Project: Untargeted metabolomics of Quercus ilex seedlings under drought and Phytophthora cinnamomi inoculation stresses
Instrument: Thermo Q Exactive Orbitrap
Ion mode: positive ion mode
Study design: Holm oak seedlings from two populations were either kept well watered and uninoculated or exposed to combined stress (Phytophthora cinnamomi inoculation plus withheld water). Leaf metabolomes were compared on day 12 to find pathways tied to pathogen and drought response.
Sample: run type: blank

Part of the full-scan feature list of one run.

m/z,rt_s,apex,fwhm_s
498.8493,769,5.7e5,36
217.0319,769,5.4e5,38
316.2114,769,4.4e5,4
209.0781,769,4.3e5,2
155.1039,769,1.0e6,62
185.0780,769,6.9e5,92
198.9849,769,5.7e5,19
127.0726,769,5.2e5,31
129.0029,769,4.9e5,3
171.0988,770,1.8e6,86
318.1179,770,4.4e5,3
73.0133,770,3.8e5,4
969.7371,770,3.2e5,3
152.0819,770,4.0e5,3
587.5475,770,4.0e5,2
281.0476,771,2.2e6,117
139.0633,771,6.9e5,57
223.0936,771,5.1e5,11
221.9375,771,4.3e5,5
262.9066,771,1.3e6,37
118.9819,771,9.4e5,6
195.0985,771,6.6e5,98
124.9373,771,5.1e5,16
502.8390,771,4.3e5,3
267.1563,771,3.9e5,3
133.0294,771,1.1e6,8
201.0997,771,1.0e6,6
209.1143,771,7.6e5,74
229.1406,771,5.9e5,98
289.9249,771,4.1e5,6
225.9994,771,4.0e5,2
628.8580,772,5.5e5,14
210.0181,772,4.2e5,3
167.9823,772,4.0e5,6
222.9288,772,3.7e5,2
156.0708,772,1.4e6,53
369.1278,772,6.3e5,10
122.0809,772,4.0e5,7
340.8927,773,1.2e6,60
159.9686,773,7.9e5,25
204.9762,773,3.5e5,2
219.1739,773,3.4e5,3
368.8915,773,1.1e6,51
129.0030,773,4.4e5,3
193.1309,773,4.0e5,9
217.0679,773,3.4e5,2
199.9375,773,1.5e6,56
181.0829,773,6.9e5,136
334.8754,773,4.7e5,2
123.0500,773,4.3e5,3
133.0298,774,1.0e6,8
169.0831,774,9.7e5,66
324.8771,774,6.0e5,29
346.9569,774,4.2e5,7
161.0562,774,4.1e5,3
102.0089,774,2.1e6,76
294.8875,774,1.5e6,60
269.0967,774,1.5e6,94
138.0664,774,5.6e5,69
269.1355,774,5.6e5,9
89.9607,774,5.6e5,7
214.9881,774,4.7e5,5
102.0115,774,4.6e5,7
237.1091,774,5.7e5,21
224.9497,775,4.2e5,3
227.0885,775,4.2e5,5
399.3073,775,5.7e5,12
492.8324,775,4.8e5,13
300.9043,775,1.5e6,65
331.2084,775,5.2e5,2
227.0753,775,4.2e5,2
257.1354,775,3.5e5,1
255.1198,776,5.6e5,11
159.9688,776,4.6e5,2
306.8709,776,4.4e5,4
227.1247,776,5.2e5,14
316.2115,776,4.1e5,2
201.0993,776,9.0e5,2
591.4947,776,7.6e5,3
403.1905,776,4.3e5,2
101.0595,776,4.1e5,4
118.9820,777,1.0e6,5
314.9309,777,8.4e5,79
230.9658,777,5.6e5,4
324.2164,777,4.2e5,5
197.0781,777,1.5e6,110
121.0525,777,6.7e5,63
231.0110,777,5.2e5,5
96.0417,777,4.8e5,7
353.2655,777,4.1e5,2
128.1431,777,3.8e5,3
159.9686,777,5.9e5,1
227.0752,777,5.4e5,7
197.1146,777,4.0e5,7
508.8561,777,4.0e5,6
179.0396,777,3.3e5,3
247.1021,778,8.6e5,48
227.9691,778,5.3e5,3
240.9248,778,5.2e5,21
167.0645,778,5.1e5,3
217.0680,778,4.4e5,2
221.0692,778,3.7e5,3
133.0396,778,1.1e6,13
91.0387,778,5.6e5,17
124.9373,778,4.7e5,4
259.0936,779,5.5e5,47
149.0069,779,1.9e6,10
133.0301,779,9.0e5,6
209.0781,779,5.4e5,9
334.8756,779,4.9e5,6
161.0562,779,3.9e5,1
173.0360,780,8.2e5,53
185.9582,780,4.9e5,38
180.0333,780,4.9e5,32
153.0519,780,4.7e5,14
150.1275,780,4.6e5,3
202.9457,780,4.0e5,3
282.9047,780,2.2e6,99
233.0476,780,7.6e5,49
256.8893,780,5.1e5,12
133.0292,780,1.0e6,13
173.0207,780,7.8e5,44
271.1511,780,5.6e5,3
141.0883,780,1.9e6,87
298.9149,780,1.3e6,30
617.5107,780,9.1e5,3
148.0018,780,6.0e5,7
138.9891,781,8.5e5,21
201.9866,781,6.1e5,8
76.0472,781,5.1e5,3
201.0233,781,1.1e6,41
134.0809,781,5.7e5,11
107.0369,781,8.4e5,70
310.8597,781,7.0e5,12
184.1021,781,5.3e5,25
304.8939,782,1.9e6,113
245.0628,782,1.3e6,153
173.0347,782,1.0e6,15
372.8810,782,1.0e6,112
159.0126,782,9.5e5,26
434.8514,782,8.9e5,9
502.8388,782,6.7e5,5
143.0676,782,5.3e5,12
71.9880,782,5.2e5,3
172.0361,782,5.0e5,4
298.9601,782,4.7e5,4
338.2317,782,2.1e6,82
235.0848,782,1.9e6,35
220.8905,782,1.9e6,12
199.1301,782,1.8e6,78
278.9697,782,1.7e6,93
214.9170,782,1.4e6,17
88.9523,782,1.2e6,18
233.1467,782,8.0e5,54
209.9834,782,1.8e6,51
217.9822,782,1.1e6,40
228.9780,782,8.0e5,14
591.4951,782,5.7e5,3
242.8725,783,9.7e5,9
233.0866,783,5.9e5,34
118.9812,783,1.5e6,10
186.1178,783,8.8e5,50
183.0261,783,7.1e5,4
204.9761,783,5.5e5,4
350.8481,783,5.1e5,6
227.9691,783,4.2e5,4
195.0175,783,1.7e6,71
159.0156,783,1.5e6,15
217.0379,783,1.3e6,12
366.8649,783,1.3e6,10
218.9938,783,1.1e6,24
249.0642,783,8.6e5,17
189.0430,783,6.3e5,8
186.9675,784,1.9e6,33
252.9166,784,1.6e6,13
175.0321,784,1.2e6,32
136.9308,784,1.0e6,18
151.0109,784,7.6e5,3
136.0040,784,6.7e5,5
88.0755,784,1.7e6,446
266.9336,784,1.2e6,25
206.9871,784,1.1e6,12
223.0485,784,9.1e5,29
131.1064,784,1.2e6,21
132.9520,784,1.1e6,9
132.1016,785,2.0e6,12
217.0743,785,1.0e6,17
135.9996,785,8.8e5,22
103.9552,785,8.2e5,10
392.8732,785,6.7e5,7
300.8703,785,6.4e5,8
221.0691,785,6.1e5,2
346.9569,785,5.7e5,8
101.0595,785,5.2e5,4
118.9741,785,1.6e6,7
249.1003,785,9.9e5,8
178.0101,785,6.9e5,52
131.0013,785,2.2e6,18
118.9898,785,2.2e6,35
116.9891,785,1.7e6,12
132.9944,785,1.2e6,9
330.9032,785,1.0e6,13
132.9623,785,8.6e5,11
248.9001,785,8.3e5,10
211.0936,785,7.1e5,3
116.9926,785,6.9e5,4
80.0492,785,6.0e5,10
104.0097,785,5.9e5,2
118.9635,785,2.1e6,11
124.9721,785,1.1e6,12
165.0203,785,9.5e5,10
164.9958,785,9.1e5,9
282.8608,785,8.9e5,9
187.0440,785,6.6e5,25
170.9776,786,2.0e6,11
161.0083,786,1.4e6,7
157.0016,786,1.3e6,14
116.9717,786,1.1e6,13
246.9886,786,9.8e5,38
187.0076,786,8.8e5,14
127.9557,786,6.8e5,8
113.9765,786,6.6e5,8
87.9602,786,1.9e6,11
190.0382,786,1.9e6,25
178.9632,786,1.6e6,10
279.9548,786,1.6e6,12
209.0329,786,1.5e6,11
271.9160,786,1.4e6,8
146.0025,786,1.4e6,10
260.9203,786,1.3e6,8
346.9131,786,1.2e6,10
164.0011,786,1.2e6,9
246.8615,786,1.2e6,8
336.9302,786,1.1e6,13
112.0068,786,1.1e6,12
160.9819,786,9.0e5,12
124.9756,786,8.7e5,16
314.8491,786,7.5e5,6
408.8455,786,7.0e5,5
194.9795,786,6.9e5,12
193.9825,786,6.9e5,8
190.0135,786,5.7e5,5
346.8754,786,5.0e5,3
164.9935,786,1.7e6,11
116.9913,786,1.1e6,14
140.9614,786,8.8e5,12
214.9986,786,7.3e5,31
132.9647,786,6.5e5,3
295.9206,786,5.8e5,2
266.9086,786,4.7e5,3
132.9633,787,1.5e6,9
89.9607,787,1.2e6,12
193.0081,787,1.1e6,9
173.9610,787,8.6e5,12
255.1560,787,8.3e5,134
217.0154,787,8.3e5,9
161.9853,787,7.7e5,9
112.0755,787,7.6e5,15
202.9398,787,7.0e5,9
113.0958,787,5.9e5,3
106.9634,787,5.8e5,6
159.9900,787,1.8e6,12
180.0280,787,1.5e6,10
201.9794,787,1.1e6,9
98.9610,787,1.0e6,8
363.1107,787,9.8e5,11
280.9267,787,9.4e5,9
183.0266,787,9.4e5,7
116.9479,787,8.7e5,12
183.0313,787,7.7e5,2
201.0430,787,6.3e5,11
191.9951,787,1.9e6,10
276.8927,787,1.1e6,8
140.9955,787,1.0e6,13
137.9899,787,8.3e5,10
318.1178,787,7.8e5,13
155.0535,787,7.4e5,127
169.9800,787,6.7e5,3
203.9929,787,6.6e5,6
303.9421,787,6.2e5,2
188.0000,788,1.3e6,10
296.8985,788,8.7e5,8
186.0069,788,8.1e5,68
183.9882,788,5.6e5,2
141.0307,788,2.1e6,13
176.9880,788,2.0e6,12
379.0830,788,1.6e6,9
182.9948,788,1.4e6,9
167.9823,788,1.4e6,16
351.0986,788,1.3e6,19
274.9056,788,1.0e6,8
308.9188,788,8.6e5,8
155.9740,788,7.4e5,6
141.9525,788,5.6e5,3
150.0081,788,5.4e5,2
330.8592,788,2.1e6,9
292.9239,788,1.8e6,9
155.0006,788,1.2e6,11
319.9146,788,9.7e5,7
139.9876,788,9.6e5,13
190.9835,788,8.4e5,8
193.9954,788,7.4e5,6
346.8752,788,6.6e5,5
115.9921,788,6.4e5,8
317.9507,788,5.8e5,3
97.9683,789,1.9e6,10
302.9362,789,1.7e6,8
362.8855,789,9.7e5,9
131.9951,789,9.6e5,13
287.8884,789,1.8e6,7
72.9369,789,1.2e6,10
685.4131,789,1.1e6,3
129.9593,789,8.6e5,12
308.9717,789,8.0e5,9
338.8536,789,6.7e5,3
263.9006,789,5.8e5,6
327.9088,789,5.5e5,3
201.0062,789,1.5e6,11
210.0065,789,1.0e6,12
304.9329,789,9.1e5,11
137.9927,789,6.3e5,1
189.0429,789,6.0e5,3
239.1249,789,5.9e5,4
276.9456,789,5.8e5,3
127.0343,790,2.2e6,15
175.9882,790,1.4e6,5
364.8333,790,8.4e5,7
133.9725,790,7.3e5,11
247.9286,790,6.1e5,9
120.9589,790,5.7e5,6
180.0031,790,5.5e5,4
288.8789,790,1.7e6,6
118.9831,790,1.5e6,3
198.9084,790,1.3e6,9
130.9650,790,1.2e6,26
259.0659,790,1.1e6,14
353.2446,790,9.6e5,12
239.9349,790,8.0e5,9
207.0014,790,7.7e5,8
300.8855,790,7.3e5,4
129.9948,790,7.2e5,8
303.9713,790,6.4e5,2
180.9894,790,6.0e5,6
548.5028,790,5.8e5,3
313.1427,790,1.5e6,11
226.9464,790,9.8e5,6
308.8796,790,6.0e5,5
190.9787,790,5.6e5,3
320.9052,790,1.9e6,6
117.9819,790,1.4e6,12
265.9659,790,1.3e6,6
121.0436,790,1.2e6,7
322.9041,790,1.2e6,7
101.0974,790,8.4e5,3
100.9581,790,6.9e5,6
96.9608,790,6.3e5,10
302.9632,791,1.3e6,7
378.9014,791,1.2e6,7
290.8777,791,1.1e6,5
113.9634,791,1.1e6,10
279.9452,791,7.4e5,3
183.0311,791,6.0e5,2
98.9601,791,8.5e5,17
162.9584,791,7.7e5,7
228.9454,791,7.2e5,5
386.8954,791,6.8e5,3
105.9627,791,6.3e5,5
211.0936,791,5.5e5,2
209.0002,791,4.6e5,5
155.9740,791,4.3e5,2
96.9624,792,1.3e6,10
113.0958,792,4.7e5,5
107.9596,792,4.1e5,6
200.9734,792,2.1e6,15
153.9482,792,2.1e6,7
238.9289,792,1.5e6,6
224.9496,792,1.4e6,8
160.9597,792,9.4e5,8
118.9829,792,8.9e5,3
202.9701,792,8.2e5,11
240.9257,792,7.8e5,5
85.9628,792,4.9e5,3
178.9745,792,8.7e5,8
196.9549,792,5.5e5,3
242.9245,792,5.4e5,4
266.9738,792,4.8e5,3
130.9235,792,4.0e5,3
268.9326,793,9.7e5,15
166.9453,793,6.9e5,3
161.0084,793,6.3e5,2
266.9979,793,4.8e5,2
372.9201,793,3.8e5,2
164.9465,793,1.8e6,4
430.9163,793,8.2e5,3
113.0707,793,5.6e5,9
132.9203,793,3.9e5,3
414.9003,793,3.9e5,3
133.9758,793,3.5e5,2
202.9834,793,1.1e6,3
239.9618,793,1.1e6,3
